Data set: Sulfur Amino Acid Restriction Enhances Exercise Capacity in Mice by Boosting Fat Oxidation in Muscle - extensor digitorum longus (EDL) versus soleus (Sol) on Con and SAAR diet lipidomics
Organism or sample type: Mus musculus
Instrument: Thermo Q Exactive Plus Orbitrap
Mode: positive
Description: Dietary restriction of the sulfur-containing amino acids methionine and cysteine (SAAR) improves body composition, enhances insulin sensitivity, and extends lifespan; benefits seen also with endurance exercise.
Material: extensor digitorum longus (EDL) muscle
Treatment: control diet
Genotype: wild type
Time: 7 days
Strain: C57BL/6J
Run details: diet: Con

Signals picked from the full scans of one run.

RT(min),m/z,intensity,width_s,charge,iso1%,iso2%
7.97,400.085,6.3e5,11,-,-,-
7.97,291.252,5.7e5,8,-,-,-
7.97,386.232,5.2e5,7,-,-,-
7.97,421.331,4.9e5,40,-,-,-
7.97,482.324,4.4e5,11,-,-,-
7.97,948.507,3.5e5,21,-,-,-
7.97,566.322,3.3e5,13,-,-,-
7.99,639.365,2.6e6,7,1,47,-
7.99,343.203,8.9e5,8,-,-,-
7.99,400.599,6.4e5,7,-,-,-
7.99,950.523,6.0e5,25,1,50,-
7.99,355.320,4.0e5,8,-,-,-
7.99,406.358,3.8e5,7,-,-,-
7.99,543.325,3.4e5,17,-,-,-
7.99,435.346,3.4e5,54,-,-,-
7.99,613.277,3.2e5,6,-,-,-
8.01,422.323,2.9e6,11,1,27,-
8.01,614.483,2.5e6,14,1,34,-
8.01,496.435,1.0e6,17,1,28,-
8.01,688.520,9.5e5,10,1,43,-
8.01,354.263,8.5e5,13,-,-,-
8.01,605.381,7.7e5,7,1,49,-
8.01,400.596,7.3e5,13,-,-,-
8.01,341.268,7.1e5,14,-,-,-
8.01,419.313,6.7e5,15,-,-,-
8.01,590.321,5.4e5,13,-,-,-
8.01,708.407,4.8e5,17,-,-,-
8.01,368.351,4.4e5,10,-,-,-
8.01,279.159,4.4e5,10,-,-,-
8.01,799.676,4.1e5,7,-,-,-
8.04,301.141,1.8e6,11,1,15,-
8.04,474.357,1.6e6,11,1,32,-
8.04,966.518,1.4e6,25,1,52,-
8.04,454.373,8.2e5,11,-,-,-
8.04,470.420,5.3e5,22,-,-,-
8.04,321.233,3.8e5,8,-,-,-
8.04,295.169,3.2e5,7,-,-,-
8.06,644.494,1.5e6,11,1,33,-
8.06,356.279,1.1e6,10,-,-,-
8.06,318.206,6.4e5,13,-,-,-
8.06,574.316,5.0e5,10,-,-,-
8.06,331.262,3.5e5,38,-,-,-
8.06,551.355,3.4e5,8,-,-,-
8.08,357.347,1.9e6,13,1,25,-
8.08,299.258,1.2e6,10,-,-,-
8.08,351.325,1.1e6,10,1,26,-
8.08,296.294,1.1e6,13,1,22,-
8.08,333.314,9.8e5,11,-,-,-
8.08,353.304,9.7e5,21,-,-,-
8.08,478.292,5.4e5,13,-,-,-
8.08,361.234,5.4e5,7,-,-,-
8.08,391.319,4.7e5,21,-,-,-
8.08,925.705,3.8e5,7,-,-,-
8.08,425.362,3.5e5,70,-,-,-
8.08,932.513,3.3e5,29,-,-,-
8.08,617.454,3.2e5,10,-,-,-
8.08,704.412,3.2e5,15,-,-,-
8.11,542.321,1.3e6,18,-,-,-
8.11,390.336,9.9e5,8,1,31,-
8.11,596.334,6.4e5,8,-,-,-
8.11,329.174,6.2e5,11,-,-,-
8.11,316.227,5.7e5,10,-,-,-
8.11,416.279,5.7e5,8,-,-,-
8.11,402.336,5.3e5,18,-,-,-
8.11,514.410,4.9e5,107,-,-,-
8.11,376.320,4.4e5,19,-,-,-
8.11,917.521,4.2e5,25,-,-,-
8.11,708.467,4.1e5,8,-,-,-
8.11,626.366,3.7e5,15,-,-,-
8.11,265.179,3.5e5,11,-,-,-
8.13,255.210,2.7e6,11,1,22,-
8.13,600.468,2.1e6,10,1,30,-
8.13,367.320,1.9e6,24,1,25,-
8.13,349.309,1.2e6,15,1,23,-
8.13,253.216,1.2e6,33,1,20,-
8.13,636.386,1.2e6,14,1,36,-
8.13,311.200,9.8e5,10,-,-,-
8.13,365.304,9.6e5,43,1,28,-
8.13,265.195,8.8e5,10,-,-,-
8.13,410.347,7.9e5,8,-,-,-
8.13,502.292,6.8e5,11,-,-,-
8.13,652.381,6.7e5,15,1,36,-
8.13,361.190,6.5e5,13,-,-,-
8.13,282.250,6.4e5,10,-,-,-
8.13,467.372,5.6e5,13,-,-,-
8.13,398.305,4.5e5,10,-,-,-
8.13,405.335,4.4e5,13,-,-,-
8.13,702.399,4.0e5,10,-,-,-
8.13,286.310,3.8e5,11,-,-,-
8.13,650.401,3.6e5,17,-,-,-
8.13,336.289,3.5e5,21,-,-,-
8.13,385.273,3.2e5,14,-,-,-
8.13,335.258,3.2e5,46,-,-,-
8.15,502.373,2.9e6,13,1,27,-
8.15,934.528,2.1e6,36,1,53,-
8.15,528.425,4.9e5,56,-,-,-
8.15,491.254,4.9e5,13,-,-,-
8.15,418.274,4.5e5,7,-,-,-
8.15,507.329,4.4e5,15,-,-,-
8.15,389.302,4.1e5,19,-,-,-
